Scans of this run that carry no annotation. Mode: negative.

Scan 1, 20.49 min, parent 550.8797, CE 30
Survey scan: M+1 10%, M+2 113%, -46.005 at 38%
+++ (> 40 %): 59.0128, 167.8844, 341.6637, 482.4656, 521.5305
++ (10–40 %): 88.9212, 162.1388

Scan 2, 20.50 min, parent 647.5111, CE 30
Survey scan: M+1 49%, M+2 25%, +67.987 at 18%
+++ (> 40 %): 63.0447, 64.0570, 157.1395, 277.9896, 362.6586, 365.9524, 398.1672, 550.0730, 579.5753, 580.3633

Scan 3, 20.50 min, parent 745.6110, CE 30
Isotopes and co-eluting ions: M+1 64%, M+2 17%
+++ (> 40 %): 699.6050
++ (10–40 %): 59.0127, 61.9873, 109.9419, 128.0088, 309.8718, 494.7318, 606.3407, 691.5608, 695.7385

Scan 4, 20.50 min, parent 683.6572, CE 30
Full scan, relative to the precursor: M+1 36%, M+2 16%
+++ (> 40 %): 91.0208, 94.1059, 250.1245, 285.8073, 309.3574, 357.8462, 429.6841, 567.5700, 661.1410

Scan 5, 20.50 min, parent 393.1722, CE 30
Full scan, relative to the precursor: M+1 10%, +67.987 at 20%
+++ (> 40 %): 325.1843
+ (≤ 10 %): 82.0591, 197.2147, 238.8006, 258.1649, 259.8445, 264.0502, 313.0136, 325.2062, 359.9955

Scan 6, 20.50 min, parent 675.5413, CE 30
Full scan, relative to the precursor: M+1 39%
+++ (> 40 %): 55.0177, 65.9561, 74.9557, 78.0508, 123.1546, 127.1097, 129.1524, 290.1693, 381.1549, 387.7682, 398.0674, 651.7672

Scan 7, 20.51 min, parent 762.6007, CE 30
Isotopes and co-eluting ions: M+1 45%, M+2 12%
+++ (> 40 %): 61.9872

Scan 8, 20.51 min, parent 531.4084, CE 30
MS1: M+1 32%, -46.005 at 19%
+++ (> 40 %): 66.0096, 162.1246, 174.8020, 309.8671, 420.0966, 508.9046

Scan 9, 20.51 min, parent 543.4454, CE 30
+++ (> 40 %): 210.2407
+ (≤ 10 %): 63.8994, 93.0003, 197.0444, 388.8066

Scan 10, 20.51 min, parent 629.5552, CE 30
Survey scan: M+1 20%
+++ (> 40 %): 210.2224
++ (10–40 %): 78.0135, 96.8563, 153.1604, 210.2065, 210.2443, 584.1038, 585.7582

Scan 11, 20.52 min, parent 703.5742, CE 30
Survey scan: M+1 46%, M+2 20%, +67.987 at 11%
+++ (> 40 %): 54.9530, 61.9874, 95.0073, 95.8842, 150.9880, 152.8461, 154.9764, 270.8149, 277.3335, 349.0579, 446.1541, 481.3861, 496.4791, 700.4407
++ (10–40 %): 89.9986

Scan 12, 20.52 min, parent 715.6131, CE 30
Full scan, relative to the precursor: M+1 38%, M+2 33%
+++ (> 40 %): 62.0376, 68.0316, 86.0096, 202.1427, 262.8117, 358.4000, 516.0529, 568.6440

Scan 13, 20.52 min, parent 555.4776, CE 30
+++ (> 40 %): 91.0210, 93.0166, 211.0051, 463.4512
++ (10–40 %): 60.0202, 68.0571, 93.0003, 211.0178, 313.9927, 451.6599, 462.9809, 509.4385, 535.4898
+ (≤ 10 %): 189.7993, 245.1502, 254.0437, 329.7731, 361.9113, 379.3808, 404.9517

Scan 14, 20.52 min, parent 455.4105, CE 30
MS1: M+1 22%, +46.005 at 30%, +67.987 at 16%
+++ (> 40 %): 455.4104
++ (10–40 %): 59.0128, 91.0210, 210.9879, 211.0066
+ (≤ 10 %): 53.9184, 92.8874, 140.0910, 190.1012, 368.2494, 399.4137, 439.3635, 450.8869

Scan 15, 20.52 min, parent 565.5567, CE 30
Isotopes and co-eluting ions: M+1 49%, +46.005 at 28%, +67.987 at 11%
+++ (> 40 %): 59.0127, 565.5552
++ (10–40 %): 91.0209, 481.4056, 535.5474
+ (≤ 10 %): 61.8954, 180.9244, 319.0339, 334.8777, 348.7542, 367.8522, 381.1920, 515.2693

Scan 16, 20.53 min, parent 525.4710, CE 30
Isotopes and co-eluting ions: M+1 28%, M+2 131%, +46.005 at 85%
+++ (> 40 %): 91.0210, 509.4403
++ (10–40 %): 59.0126
+ (≤ 10 %): 75.0077, 75.0100, 93.0001, 148.1444, 171.0544, 197.9035, 222.9376, 242.9872, 359.7802, 371.7970, 396.4198, 402.6656

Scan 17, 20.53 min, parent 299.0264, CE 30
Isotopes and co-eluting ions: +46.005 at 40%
+++ (> 40 %): 282.9952, 299.0263
++ (10–40 %): 94.9240
+ (≤ 10 %): 54.0831, 59.0128, 163.0424, 168.9868, 177.9352, 212.7542, 212.7583, 227.0923

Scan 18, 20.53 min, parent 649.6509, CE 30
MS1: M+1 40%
+++ (> 40 %): 59.0127
++ (10–40 %): 91.0210, 619.6415, 649.6505
+ (≤ 10 %): 57.9993, 74.0270, 173.0486, 321.0107, 403.0265, 436.2660, 448.7062, 515.1931

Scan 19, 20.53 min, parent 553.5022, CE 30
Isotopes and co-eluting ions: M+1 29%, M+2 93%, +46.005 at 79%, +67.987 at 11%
+++ (> 40 %): 91.0209, 537.4704
++ (10–40 %): 59.0127, 86.9576, 204.8072, 271.7663

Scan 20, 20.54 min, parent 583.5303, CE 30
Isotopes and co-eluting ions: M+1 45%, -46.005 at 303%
+++ (> 40 %): 93.0166, 583.5298
++ (10–40 %): 91.0210, 491.4836, 554.5367, 563.5217
+ (≤ 10 %): 86.8913, 325.9140, 519.1961

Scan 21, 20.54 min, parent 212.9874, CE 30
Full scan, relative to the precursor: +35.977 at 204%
+++ (> 40 %): 128.0092
+ (≤ 10 %): 168.9885

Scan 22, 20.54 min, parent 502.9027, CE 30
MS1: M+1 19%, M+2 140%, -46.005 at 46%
+++ (> 40 %): 56.9743, 97.0690, 252.9084, 324.0025, 354.2144, 397.3901, 425.7886, 460.5521

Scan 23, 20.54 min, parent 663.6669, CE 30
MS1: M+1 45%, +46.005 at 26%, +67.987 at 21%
+++ (> 40 %): 59.0127, 663.6735
++ (10–40 %): 90.8771, 91.0208, 130.8896, 373.3867, 417.4899, 532.5673, 579.0207, 588.6683, 603.9882, 633.6523

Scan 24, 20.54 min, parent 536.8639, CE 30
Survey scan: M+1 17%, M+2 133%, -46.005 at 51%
+++ (> 40 %): 59.0128, 210.9971
++ (10–40 %): 507.5157
+ (≤ 10 %): 62.8926, 83.9098, 87.9395, 91.0209, 92.0042, 96.0118, 99.9964, 106.9845, 142.8118, 152.8496, 246.1982, 295.8795, 408.7540, 450.6672

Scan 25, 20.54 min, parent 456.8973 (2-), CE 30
+++ (> 40 %): 210.9731, 210.9922, 214.5767, 214.5878, 365.3428
++ (10–40 %): 64.6413, 73.0924, 77.9770, 97.9060, 134.6909, 136.7862, 143.9853, 148.4281, 207.6465, 301.7560, 313.0811, 350.9498, 359.1798, 416.3375, 442.0645, 446.5552, 553.0390, 723.5064

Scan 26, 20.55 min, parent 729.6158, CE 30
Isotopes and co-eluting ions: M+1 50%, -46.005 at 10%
+++ (> 40 %): 386.6983, 439.4879, 650.4915, 683.6107

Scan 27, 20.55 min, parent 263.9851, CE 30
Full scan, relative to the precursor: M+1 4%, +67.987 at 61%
+++ (> 40 %): 128.0092
+ (≤ 10 %): 61.9873

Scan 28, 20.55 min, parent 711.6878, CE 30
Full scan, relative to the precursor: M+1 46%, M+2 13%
+++ (> 40 %): 65.9408, 91.0210, 92.8728, 128.8329, 141.9132, 180.0486, 220.9971, 271.0714, 299.2566, 304.0479, 451.9684, 454.7141, 577.8985, 609.0262

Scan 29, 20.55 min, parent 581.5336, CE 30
+++ (> 40 %): 91.0209, 565.5024
++ (10–40 %): 59.0127, 74.9987, 93.0001, 98.0006, 357.3044, 552.1895
+ (≤ 10 %): 56.0036, 64.9110, 111.0882, 219.9600, 247.0546, 273.8365, 286.8855

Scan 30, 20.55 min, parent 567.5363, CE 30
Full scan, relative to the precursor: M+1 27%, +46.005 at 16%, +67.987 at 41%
+++ (> 40 %): 567.5350
++ (10–40 %): 59.0127, 75.0076, 91.0210, 93.0002, 129.9844, 134.9028, 372.0729, 551.4857

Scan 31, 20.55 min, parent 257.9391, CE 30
+++ (> 40 %): 257.9390
++ (10–40 %): 128.0091
+ (≤ 10 %): 54.9015, 76.1021, 81.9192, 145.9407, 171.9557, 174.1606, 210.2084

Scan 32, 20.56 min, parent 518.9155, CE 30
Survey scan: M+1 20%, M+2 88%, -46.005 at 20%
+++ (> 40 %): 213.1029
++ (10–40 %): 94.9696, 271.9467, 459.1291

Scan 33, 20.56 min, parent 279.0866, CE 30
+++ (> 40 %): 128.0092
+ (≤ 10 %): 215.1145, 232.9241, 243.1099

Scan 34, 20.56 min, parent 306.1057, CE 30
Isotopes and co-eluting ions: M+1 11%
+++ (> 40 %): 61.9872
++ (10–40 %): 102.9557
+ (≤ 10 %): 86.0565, 141.0788, 179.8786, 263.7940

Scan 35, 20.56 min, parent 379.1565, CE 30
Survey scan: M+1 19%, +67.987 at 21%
+++ (> 40 %): 311.1687
++ (10–40 %): 174.9555
+ (≤ 10 %): 68.0776, 143.0128, 306.8363

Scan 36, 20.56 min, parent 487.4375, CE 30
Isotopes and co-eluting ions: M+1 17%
+++ (> 40 %): 52.9312, 61.9640, 61.9827, 65.9228, 90.9622, 217.2035, 240.0813, 241.9473, 249.8747, 323.0557, 364.0342

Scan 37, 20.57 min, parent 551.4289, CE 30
+++ (> 40 %): 59.0128, 521.5311
++ (10–40 %): 73.8894, 87.0442, 91.0211, 129.1125, 206.8084, 208.2222, 319.3719, 381.4213, 484.4068, 507.5153, 532.4001, 537.6462

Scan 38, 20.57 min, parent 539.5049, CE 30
+++ (> 40 %): 91.0209, 539.5032
++ (10–40 %): 59.0127, 75.0076, 93.0001, 189.8999, 200.9220, 329.4026, 352.0319, 352.2929, 424.8884, 447.4216, 464.4194, 523.4550

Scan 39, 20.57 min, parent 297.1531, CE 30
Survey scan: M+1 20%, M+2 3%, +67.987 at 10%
+++ (> 40 %): 297.1529
+ (≤ 10 %): 92.9270, 97.0069, 102.1318, 102.8534, 102.9557, 152.0470, 171.0950, 211.0083, 211.0179, 211.0320, 232.9244, 278.1783, 281.0163

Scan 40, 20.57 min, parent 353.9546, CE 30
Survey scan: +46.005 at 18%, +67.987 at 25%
+++ (> 40 %): 217.9793
++ (10–40 %): 106.9852
+ (≤ 10 %): 62.0125, 122.0839, 285.9666, 345.9111

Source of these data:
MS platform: Thermo Q Exactive HF-X Orbitrap
Study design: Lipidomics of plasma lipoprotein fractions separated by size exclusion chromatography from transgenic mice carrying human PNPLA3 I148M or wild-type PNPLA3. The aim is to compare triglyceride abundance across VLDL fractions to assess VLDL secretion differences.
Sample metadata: method: reversed phase C30, polarity switching; run type: pooled QC; sec fraction: QC Pool; material: Blood (plasma); sample source: Plasma VLDL Fraction
Dataset: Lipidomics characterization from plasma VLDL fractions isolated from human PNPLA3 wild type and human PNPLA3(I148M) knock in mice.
